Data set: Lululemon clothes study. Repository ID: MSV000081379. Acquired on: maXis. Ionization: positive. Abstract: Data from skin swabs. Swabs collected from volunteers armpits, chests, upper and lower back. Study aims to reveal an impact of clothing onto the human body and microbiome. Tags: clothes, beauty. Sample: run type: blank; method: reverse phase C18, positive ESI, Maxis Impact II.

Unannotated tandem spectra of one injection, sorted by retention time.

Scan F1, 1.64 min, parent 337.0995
109.1011,16 / 179.0426,18 / 179.0665,13 / 181.0853,38 /
206.9333,18 / 211.0387,15 / 219.0135,15 / 223.0788,18 /
239.0016,11 / 243.7944,6 / 244.7282,4 / 259.0829,15 /
260.9294,17 / 281.0081,19 / 290.1381,24 / 318.1657,13 /
337.1022,100

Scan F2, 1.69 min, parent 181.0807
97.9684,14 / 99.0257,16 / 99.0436,9 / 123.0409,10 /
131.9738,13 / 137.0923,10 / 157.9712,11 / 159.9699,27 /
165.0906,10 / 176.9835,12 / 177.9838,15 / 178.0687,18 /
181.0834,100

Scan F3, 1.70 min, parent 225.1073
109.0950,26 / 118.0667,13 / 138.0944,31 / 148.9794,13 /
167.1054,19 / 170.9710,12 / 184.9666,13 / 191.9984,19 /
206.9691,19 / 209.0416,19 / 209.0848,23 / 223.0997,19 /
225.1067,100

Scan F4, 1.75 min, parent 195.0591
116.0071,19 / 141.1654,27 / 165.9951,22 / 176.9835,48 /
178.0581,25 / 190.9897,23 / 195.0612,100

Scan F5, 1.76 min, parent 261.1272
80.0215,3 / 143.1003,13 / 155.0364,17 / 162.9940,16 /
197.0534,9 / 199.0095,14 / 203.1238,13 / 207.1427,17 /
213.0397,21 / 213.0804,12 / 216.0793,6 / 243.0582,11 /
243.1513,17 / 261.1302,100

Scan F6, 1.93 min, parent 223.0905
149.0619,3 / 163.0014,5 / 177.9489,6 / 181.0867,7 /
205.0790,5 / 207.2226,3 / 209.0787,8 / 213.0772,9 /
223.0942,100

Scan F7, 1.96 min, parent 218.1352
99.0494,17 / 123.0805,12 / 137.0967,29 / 141.0941,27 /
149.0983,17 / 154.9047,19 / 165.0801,15 / 169.1295,18 /
171.0957,19 / 174.9859,15 / 183.1004,100 / 184.1048,24 /
185.1180,17 / 199.1216,19 / 201.1161,29 / 215.0526,10

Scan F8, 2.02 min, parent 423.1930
123.0442,6 / 139.0380,9 / 140.0426,4 / 151.0410,3 /
165.0541,5 / 199.0767,3 / 205.0782,6 / 223.0380,3 /
223.0932,100 / 224.0961,8 / 225.1071,25 / 231.1031,3 /
257.0800,3 / 273.0766,5 / 274.0708,3 / 291.0872,45 /
291.1938,4 / 292.0916,8 / 330.9878,3 / 334.7811,3 /
360.9362,4 / 395.0302,3

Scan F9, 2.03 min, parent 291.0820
96.0499,33 / 120.0505,26 / 123.0443,49 / 139.0106,24 /
139.0392,100 / 140.0650,32 / 141.0422,26 / 147.0463,20 /
165.0265,26 / 165.0512,38 / 165.0751,31 / 165.1032,28 /
165.1954,21 / 169.0441,28 / 177.1025,23 / 207.0678,34 /
220.9155,21 / 221.1346,21 / 223.0916,40 / 245.0334,20 /
251.0048,28 / 257.9685,20

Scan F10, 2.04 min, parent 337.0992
113.0616,73 / 139.0320,57 / 145.0963,62 / 152.1019,59 /
167.0640,70 / 191.0721,59 / 203.1009,92 / 223.0965,65 /
233.9668,70 / 263.0179,49 / 291.0783,41 / 308.9057,65 /
316.0590,73 / 321.1635,68 / 330.0284,100 / 335.1639,62

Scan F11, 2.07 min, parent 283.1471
114.1017,13 / 132.9617,11 / 139.0391,11 / 155.1033,14 /
169.0495,11 / 174.8940,14 / 183.0728,9 / 197.0086,10 /
209.0876,9 / 223.0975,11 / 225.1150,9 / 227.0704,13 /
236.0553,10 / 239.1465,9 / 243.0612,19 / 262.0824,9 /
263.7260,15 / 265.0990,8 / 265.1385,18 / 266.0564,14 /
281.1276,10 / 283.1507,100

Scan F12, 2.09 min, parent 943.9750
291.0818,54 / 299.0557,86 / 367.3092,66 / 375.0555,46 /
384.9079,100 / 388.0634,77 / 423.9814,86 / 435.8235,83 /
475.7538,37 / 518.9708,46 / 597.9721,29 / 655.0877,51 /
655.9851,71 / 681.1797,43 / 753.5974,49 / 866.0284,66 /
901.9913,40 / 927.1591,34 / 929.0216,29

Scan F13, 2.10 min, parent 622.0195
188.9584,63 / 206.9632,75 / 229.9240,46 / 283.0716,44 /
286.9379,58 / 287.9592,63 / 290.9256,100 / 292.9195,52 /
294.1034,69 / 300.1519,56 / 308.9443,50 / 330.9952,65 /
331.9560,48 / 334.9635,50 / 339.1168,48 / 365.1350,44 /
416.9536,46 / 447.0410,56 / 467.0026,63 / 475.9728,60 /
478.9910,54 / 537.4196,71

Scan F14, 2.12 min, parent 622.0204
152.0748,18 / 198.0635,37 / 226.9080,23 / 232.9169,20 /
238.0172,25 / 257.1086,21 / 269.1312,20 / 280.9911,20 /
297.1265,25 / 301.1346,30 / 311.9511,21 / 337.0585,29 /
337.1133,28 / 413.9778,21 / 422.3750,29 / 448.4226,19 /
457.9869,19 / 475.9819,21 / 477.9897,29 / 492.3187,27 /
549.0693,19 / 622.0273,100

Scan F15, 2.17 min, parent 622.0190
187.0223,76 / 245.9366,56 / 250.9637,73 / 264.0912,56 /
280.0506,59 / 282.9542,68 / 337.0916,71 / 347.9678,61 /
351.9619,56 / 355.9818,78 / 393.9681,73 / 402.0351,63 /
403.1259,61 / 434.9755,85 / 455.9734,76 / 476.0011,59 /
488.0421,68 / 501.1960,68 / 517.9592,78 / 539.8873,59 /
540.0001,100 / 605.3135,81

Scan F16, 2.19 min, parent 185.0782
99.9691,11 / 101.0472,19 / 109.0261,15 / 111.0336,17 /
125.0602,26 / 139.0412,13 / 153.0539,48 / 154.0285,15 /
154.0624,23 / 155.0659,13 / 160.9660,8 / 167.9867,13 /
170.1826,8 / 170.9655,20 / 185.0795,100

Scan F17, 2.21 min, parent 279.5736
97.0499,26 / 153.0564,33 / 177.0044,23 / 179.0243,23 /
185.0828,61 / 185.1641,31 / 197.0671,31 / 199.1160,26 /
205.0211,40 / 214.1600,42 / 217.0432,24 / 233.0751,27 /
253.0630,32 / 259.0699,34 / 261.7050,31 / 267.8979,34 /
268.0675,75 / 268.1652,24 / 269.0301,24 / 273.0201,24 /
273.0925,31 / 277.0757,100

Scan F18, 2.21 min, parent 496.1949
97.0322,6 / 158.9957,7 / 170.0562,9 / 185.0798,100 /
186.0834,26 / 203.0226,9 / 203.0526,9 / 209.0730,9 /
228.0916,7 / 240.0988,7 / 241.1410,14 / 259.0685,10 /
263.1051,7 / 267.0576,8 / 279.1183,10 / 293.1089,10 /
299.1086,8 / 317.1301,10 / 323.1365,8 / 341.1624,7 /
347.1359,23 / 423.1041,8

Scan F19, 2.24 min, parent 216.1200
95.0863,23 / 110.9728,23 / 113.9782,28 / 122.1125,13 /
135.0803,16 / 147.0266,19 / 149.0157,29 / 155.0660,20 /
163.0777,55 / 165.1007,27 / 175.9093,26 / 181.0863,70 /
186.0677,28 / 194.9454,29 / 197.0867,24 / 199.0974,100 /
216.1213,16

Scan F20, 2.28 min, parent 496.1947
153.0546,15 / 167.0715,8 / 170.0592,9 / 178.0617,5 /
185.0798,100 / 186.0833,16 / 197.0786,6 / 205.0467,8 /
209.0822,25 / 227.0929,10 / 244.0368,6 / 259.0677,9 /
268.0698,8 / 281.1020,13 / 299.1128,6 / 311.0984,9 /
317.1187,13 / 327.0694,6 / 333.0429,7 / 347.1331,17 /
427.0922,13 / 445.1107,6

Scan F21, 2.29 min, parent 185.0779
75.0420,19 / 84.0415,11 / 108.0883,17 / 123.0805,23 /
124.8677,20 / 125.0622,37 / 126.8942,7 / 141.0941,16 /
150.9742,14 / 153.0384,15 / 153.0475,12 / 153.0544,27 /
153.1056,18 / 154.0588,16 / 155.0551,16 / 167.1103,10 /
168.0642,11 / 169.0834,28 / 176.0307,14 / 185.0816,100

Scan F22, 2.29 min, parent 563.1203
161.0116,23 / 192.9816,18 / 243.0143,17 / 244.0046,18 /
249.0461,25 / 257.0352,19 / 262.0820,17 / 275.9928,17 /
280.0251,24 / 283.0423,24 / 300.0171,17 / 301.0657,37 /
313.0520,23 / 338.0355,18 / 339.1385,17 / 351.0376,20 /
403.0813,37 / 404.0903,25 / 498.1575,20 / 517.1182,34 /
535.1348,26 / 563.1266,100

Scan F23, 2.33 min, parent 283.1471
95.0883,61 / 98.9999,56 / 109.0699,95 / 181.0601,54 /
223.0966,80 / 243.1263,59 / 247.1266,56 / 264.9951,46 /
265.1392,37 / 265.7997,27 / 266.1375,49 / 273.0718,100 /
274.0775,61 / 276.1155,73 / 281.1383,78 / 281.2452,41

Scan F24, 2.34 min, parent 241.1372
135.0896,100 / 151.0795,81 / 165.0917,47 / 188.9775,66 /
189.0761,69 / 199.0234,87 / 201.0373,84 / 201.0909,62 /
205.0868,59 / 213.9795,100 / 225.1119,69

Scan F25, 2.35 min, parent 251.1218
81.0294,7 / 141.1629,5 / 170.0062,4 / 193.1783,6 /
207.0165,4 / 215.1376,4 / 216.9378,3 / 227.8813,4 /
231.0942,9 / 234.9489,12 / 234.9733,3 / 243.0612,4 /
251.1243,100

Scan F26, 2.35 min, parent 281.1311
108.9452,13 / 116.1272,15 / 123.0828,14 / 127.1233,14 /
143.0526,11 / 145.0508,8 / 151.8271,10 / 185.0478,12 /
189.9644,10 / 213.1298,9 / 221.0770,8 / 222.0657,12 /
247.0641,19 / 258.0838,8 / 263.0956,13 / 263.1280,25 /
263.9038,10 / 264.0235,8 / 265.1379,17 / 265.1962,9 /
277.6996,8 / 281.1350,100

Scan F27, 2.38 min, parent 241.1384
98.9999,12 / 101.0594,12 / 109.0325,14 / 116.9872,12 /
123.0408,10 / 123.0806,25 / 137.0945,12 / 141.0872,16 /
159.0819,9 / 167.1078,12 / 173.0395,14 / 181.1271,13 /
183.0997,16 / 186.1112,16 / 193.9347,11 / 195.0623,10 /
201.0260,11 / 221.0577,14 / 222.0923,11 / 225.1507,8 /
239.1279,11 / 241.1404,100

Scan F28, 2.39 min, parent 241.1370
94.0772,62 / 139.1424,59 / 141.0800,69 / 145.1011,64 /
147.0821,85 / 147.1159,51 / 163.1185,77 / 165.1263,72 /
177.0972,74 / 183.1023,64 / 196.0620,74 / 200.0783,100 /
202.0380,90 / 205.1296,74 / 206.1891,92 / 207.0679,56 /
211.1080,67 / 220.0935,69 / 223.0876,56 / 225.1572,79 /
229.0521,67 / 229.0792,64

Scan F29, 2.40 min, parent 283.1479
145.1030,16 / 147.0966,14 / 183.1050,15 / 187.1068,15 /
197.1147,21 / 203.1435,35 / 207.1339,22 / 220.9245,30 /
224.0941,24 / 226.1109,23 / 229.0039,24 / 231.1425,25 /
233.0844,13 / 263.9102,17 / 265.1400,19 / 265.1464,13 /
265.2513,15 / 266.1439,16 / 267.0544,15 / 267.1587,18 /
267.1911,21 / 283.1472,100

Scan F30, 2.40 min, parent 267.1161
115.1078,70 / 123.0828,73 / 183.0269,43 / 194.9899,76 /
209.0759,97 / 209.1162,41 / 213.1267,65 / 219.0754,62 /
227.1182,43 / 241.0441,43 / 242.0159,89 / 249.0777,30 /
249.1185,100 / 249.1531,54 / 249.2223,68 / 250.8882,51 /
251.1053,65 / 251.1166,54 / 251.1228,86 / 261.0580,62 /
264.9821,27

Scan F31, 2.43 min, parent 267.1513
124.1233,94 / 161.1279,75 / 169.1218,33 / 195.1011,75 /
205.1237,50 / 207.0707,53 / 209.0758,67 / 213.0685,53 /
231.0546,92 / 231.1273,72 / 237.0596,56 / 245.9663,56 /
247.0951,61 / 249.0964,72 / 249.1184,50 / 249.1624,58 /
250.0560,56 / 251.0931,61 / 254.1095,100 / 260.9742,50

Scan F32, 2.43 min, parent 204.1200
95.0824,22 / 105.0682,20 / 123.0789,23 / 141.0894,16 /
149.0862,16 / 151.0794,18 / 152.0749,19 / 157.9785,19 /
159.1069,21 / 163.0675,20 / 169.0867,37 / 170.1048,21 /
176.1100,20 / 182.0958,28 / 184.9772,18 / 185.9237,17 /
186.1192,16 / 187.0745,24 / 187.0967,100 / 188.1030,24

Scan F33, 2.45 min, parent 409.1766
88.1097,81 / 106.0294,79 / 165.1287,79 / 200.9918,67 /
223.0457,60 / 237.1086,56 / 243.0453,81 / 253.0723,63 /
261.0480,70 / 263.0855,51 / 267.1062,60 / 268.0747,72 /
276.9364,51 / 276.9696,49 / 311.0321,93 / 338.0024,51 /
340.1440,54 / 359.2430,54 / 381.0413,72 / 406.8489,58 /
407.1826,100 / 407.2266,56

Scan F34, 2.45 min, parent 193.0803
119.0835,15 / 147.0023,14 / 151.1112,18 / 158.9711,19 /
169.1605,16 / 176.9805,42 / 193.0819,100

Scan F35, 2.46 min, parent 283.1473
109.0615,6 / 125.0613,6 / 134.9922,5 / 135.0455,6 /
136.0587,9 / 143.0739,7 / 171.0020,5 / 177.0891,5 /
192.1056,5 / 209.1247,5 / 219.0221,5 / 219.1017,5 /
231.1393,5 / 247.1303,8 / 249.1403,9 / 251.0614,8 /
259.0698,6 / 260.0901,5 / 265.1410,19 / 265.1829,6 /
281.1380,7 / 283.1514,100

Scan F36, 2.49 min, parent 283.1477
99.0415,6 / 104.0684,5 / 147.0797,5 / 165.0495,4 /
175.0756,5 / 177.0415,4 / 183.1023,5 / 185.0450,6 /
197.0839,5 / 206.1319,5 / 223.0251,4 / 225.0700,6 /
229.1033,4 / 237.1118,4 / 247.1516,4 / 259.0700,6 /
264.0525,5 / 265.1393,10 / 265.1928,4 / 266.1420,5 /
266.9144,5 / 283.1518,100

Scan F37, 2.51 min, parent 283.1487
86.0600,6 / 97.0617,8 / 110.0663,7 / 151.0390,6 /
169.0844,6 / 175.0730,7 / 183.1212,10 / 190.0137,6 /
197.0839,9 / 201.0428,9 / 218.0508,7 / 218.1302,8 /
231.1819,6 / 247.1391,7 / 248.1325,12 / 249.1342,10 /
251.0837,9 / 263.9004,9 / 265.1137,8 / 265.2545,12 /
266.1017,8 / 283.1508,100

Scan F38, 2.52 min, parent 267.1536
119.0880,19 / 123.0850,16 / 133.0994,13 / 167.0615,20 /
174.1414,15 / 177.0919,18 / 191.1051,14 / 193.0122,17 /
203.0754,23 / 209.1133,19 / 225.1058,15 / 231.1213,15 /
231.1425,15 / 233.1330,12 / 246.0758,13 / 248.2549,15 /
249.1094,38 / 251.1154,14 / 251.1500,24 / 257.1184,18 /
265.1183,15 / 267.1548,100

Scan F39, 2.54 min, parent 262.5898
99.9672,21 / 114.9668,24 / 122.0663,23 / 124.9701,27 /
158.9971,37 / 159.1194,30 / 160.0024,29 / 169.1295,25 /
172.0905,30 / 185.0530,28 / 187.0414,24 / 189.1006,22 /
194.0621,24 / 197.0670,27 / 199.1120,21 / 206.0660,37 /
227.0701,23 / 242.0887,29 / 247.1284,23 / 251.0873,100 /
256.9905,28 / 260.0956,67

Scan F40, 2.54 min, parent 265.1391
109.0615,13 / 111.0399,16 / 111.0609,18 / 134.0730,13 /
152.0822,13 / 153.1647,13 / 159.0691,14 / 165.0699,18 /
165.0904,15 / 173.0917,16 / 189.0349,13 / 193.0862,18 /
201.1303,21 / 217.0402,14 / 223.0874,20 / 231.0697,19 /
247.1272,22 / 248.1198,14 / 251.0742,16 / 256.1102,18 /
263.0857,14 / 265.1414,100

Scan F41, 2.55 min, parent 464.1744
151.0696,28 / 153.1278,26 / 175.0940,28 / 187.1422,34 /
217.0666,24 / 247.1340,33 / 248.1387,28 / 252.1324,29 /
265.1462,100 / 266.1455,45 / 267.1501,23 / 271.0361,23 /
283.1576,30 / 285.1156,32 / 338.9112,24 / 339.1055,28 /
342.0973,26 / 344.1446,25 / 348.1350,25 / 386.1393,27 /
445.2088,28 / 449.1822,34

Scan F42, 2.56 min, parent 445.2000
113.0594,22 / 137.1014,24 / 152.1191,22 / 165.0597,36 /
165.0879,22 / 177.1316,26 / 183.1184,23 / 185.0503,24 /
202.0804,27 / 211.1061,28 / 224.0672,29 / 247.1291,63 /
248.1373,29 / 257.0695,23 / 265.1434,100 / 266.1478,47 /
267.0836,22 / 269.1314,31 / 284.1715,31 / 285.1325,33 /
287.0829,23 / 374.1573,29

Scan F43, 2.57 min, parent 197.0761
113.9612,9 / 135.0824,19 / 137.0571,20 / 139.0366,16 /
161.0470,12 / 163.0802,15 / 179.1037,14 / 181.1243,18 /
197.0750,100

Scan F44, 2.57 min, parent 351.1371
113.0573,19 / 125.0970,21 / 140.0341,27 / 142.0491,14 /
183.1022,16 / 187.0469,16 / 207.0593,17 / 209.1190,18 /
240.1111,15 / 250.0749,21 / 255.0373,15 / 283.1418,23 /
287.0626,15 / 314.1959,15 / 316.1156,15 / 322.9612,15 /
323.1616,17 / 329.0812,20 / 333.0235,16 / 343.1700,14 /
349.1986,15 / 351.1397,100

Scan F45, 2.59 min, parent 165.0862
119.0511,92 / 123.0828,81 / 137.0945,100 / 147.0314,81

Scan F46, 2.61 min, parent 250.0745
97.0225,32 / 99.0296,34 / 117.0583,41 / 117.0949,28 /
127.0380,25 / 144.9812,36 / 151.0698,31 / 168.0927,26 /
170.9970,33 / 182.9973,28 / 188.0124,33 / 191.0144,28 /
195.0373,48 / 203.0613,34 / 207.0995,33 / 207.9688,25 /
225.2135,28 / 227.0373,24 / 230.0600,34 / 230.9307,24 /
239.0641,31 / 250.0751,100

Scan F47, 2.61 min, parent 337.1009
99.0415,12 / 151.0991,12 / 169.0468,15 / 175.0678,17 /
177.0973,13 / 181.0869,12 / 195.0957,13 / 197.1113,17 /
237.1150,12 / 243.8660,15 / 272.1752,18 / 293.1411,14 /
300.1968,12 / 301.0565,11 / 301.1326,11 / 304.1154,10 /
313.0710,13 / 315.1181,17 / 318.8979,12 / 321.2779,14 /
335.1531,16 / 337.1043,100

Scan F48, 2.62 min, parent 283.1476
109.0679,70 / 121.0301,64 / 138.0148,45 / 157.1137,59 /
158.9990,61 / 161.0926,52 / 202.1004,70 / 205.2380,32 /
207.0394,50 / 213.1210,45 / 243.2226,64 / 245.1302,61 /
247.1329,59 / 247.2456,68 / 252.1263,43 / 253.0727,43 /
258.0854,100 / 265.1638,34 / 265.9069,48 / 266.1375,34 /
267.1619,52 / 281.1363,57

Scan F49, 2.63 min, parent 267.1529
77.0392,63 / 111.0800,35 / 145.1036,35 / 146.1009,46 /
157.0838,46 / 168.0722,44 / 175.0995,34 / 179.0426,63 /
179.1066,35 / 183.0594,47 / 185.1129,37 / 213.1298,72 /
221.1497,51 / 233.0693,84 / 233.0997,54 / 247.0829,40 /
248.1296,41 / 249.1093,44 / 249.1489,100 / 250.1539,46 /
251.1485,37 / 265.1768,43

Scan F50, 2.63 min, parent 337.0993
85.0066,90 / 120.0833,87 / 153.0664,100 / 223.0699,74 /
232.0398,29 / 237.1243,55 / 249.1313,76 / 251.0871,63 /
269.1448,68 / 282.0608,29 / 291.1296,24 / 293.0458,66 /
294.1002,79 / 295.0880,63 / 297.0451,53 / 314.0445,76 /
317.0230,61 / 319.2929,34 / 327.1264,40 / 335.1824,58

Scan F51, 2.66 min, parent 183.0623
90.9399,9 / 95.1018,18 / 96.0558,19 / 97.9699,12 /
108.9597,19 / 113.9633,30 / 123.0452,39 / 123.0783,16 /
124.0457,11 / 139.0695,9 / 140.0482,22 / 145.9491,11 /
153.0508,26 / 155.0702,14 / 155.1255,17 / 156.0720,13 /
159.9697,31 / 161.0117,16 / 167.0692,14 / 167.1078,11 /
183.0658,100

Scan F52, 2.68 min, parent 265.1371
177.0415,16 / 186.0241,14 / 187.1558,15 / 189.0956,13 /
191.0732,22 / 203.1406,10 / 207.0994,50 / 207.1343,21 /
209.1093,14 / 219.0809,15 / 230.0658,13 / 231.1182,13 /
237.1158,12 / 244.0710,10 / 247.0231,12 / 247.0983,13 /
249.0838,12 / 249.1133,10 / 249.1451,28 / 252.0660,12 /
255.1200,12 / 265.1403,100

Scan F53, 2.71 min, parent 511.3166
140.0436,11 / 166.0439,10 / 180.9985,9 / 221.0726,12 /
233.0655,11 / 249.1425,11 / 257.1325,9 / 265.0180,10 /
265.1135,13 / 265.1433,28 / 266.0847,12 / 267.1561,100 /
267.2336,13 / 268.1552,11 / 277.0894,9 / 281.1318,12 /
332.0941,10 / 336.3976,10 / 341.1407,11 / 355.0698,11 /
355.1374,9 / 507.5027,12

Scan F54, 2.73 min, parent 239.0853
84.0417,14 / 93.0314,15 / 96.0871,9 / 107.0722,18 /
122.0686,21 / 151.0796,12 / 165.0880,9 / 175.0784,13 /
181.0862,17 / 185.1155,13 / 187.0688,19 / 187.1124,11 /
193.0511,21 / 195.1319,13 / 197.1176,13 / 205.1183,19 /
208.1068,13 / 209.1135,13 / 237.0844,10 / 237.2102,9 /
239.0889,100

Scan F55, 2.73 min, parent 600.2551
157.0614,2 / 159.0568,3 / 167.0667,2 / 185.0424,2 /
187.0791,4 / 219.1003,3 / 233.1111,4 / 235.0894,2 /
237.1135,4 / 238.1200,2 / 249.1117,100 / 250.1177,11 /
251.1260,7 / 267.1222,32 / 283.1455,4 / 346.1133,2 /
353.1960,3 / 392.1307,2 / 421.2018,2 / 457.2506,3 /
462.1567,5 / 497.1521,3

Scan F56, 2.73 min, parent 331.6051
98.9758,21 / 116.9893,22 / 126.0970,25 / 127.0380,21 /
149.0578,34 / 167.0333,21 / 167.0686,62 / 173.1181,27 /
181.0494,23 / 187.0782,32 / 189.0889,38 / 193.0262,25 /
206.0148,21 / 221.0667,21 / 237.0284,23 / 250.1381,21 /
265.0795,25 / 277.0827,21 / 284.1248,21 / 320.1042,81 /
320.1760,29 / 329.1073,100

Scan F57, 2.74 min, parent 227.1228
99.0435,7 / 145.1012,5 / 150.1045,5 / 155.0190,11 /
167.0925,7 / 191.1438,6 / 199.1387,11 / 203.0244,6 /
209.1525,6 / 211.1009,5 / 211.1438,10 / 227.1260,100

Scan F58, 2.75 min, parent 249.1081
93.0716,39 / 139.0719,44 / 146.9976,56 / 159.0849,59 /
161.0647,39 / 161.0849,41 / 162.0976,42 / 168.0720,38 /
170.0783,47 / 190.0796,48 / 195.1067,48 / 199.0655,41 /
200.0783,48 / 201.0570,69 / 204.0756,88 / 219.0889,55 /
220.1141,66 / 227.9653,52 / 231.0123,42 / 231.1043,100 /
234.0918,47 / 239.0878,47

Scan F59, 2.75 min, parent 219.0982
95.0882,12 / 99.0375,14 / 109.0637,10 / 129.0760,22 /
137.0595,11 / 156.0794,14 / 159.0762,10 / 163.0269,10 /
169.0592,9 / 171.0776,10 / 173.0551,11 / 174.0602,14 /
183.0993,11 / 185.0612,12 / 186.0650,10 / 189.0874,21 /
189.9561,10 / 190.1071,10 / 199.0824,12 / 202.0946,12 /
209.0961,10 / 219.0997,100

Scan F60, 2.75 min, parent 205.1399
94.9368,12 / 95.0834,12 / 97.0639,31 / 98.0668,12 /
99.0653,13 / 124.0834,18 / 141.0908,100 / 143.0478,19 /
143.1002,13 / 160.9914,14 / 169.1246,16 / 170.9604,10 /
187.1327,31 / 188.1311,10 / 194.0372,18
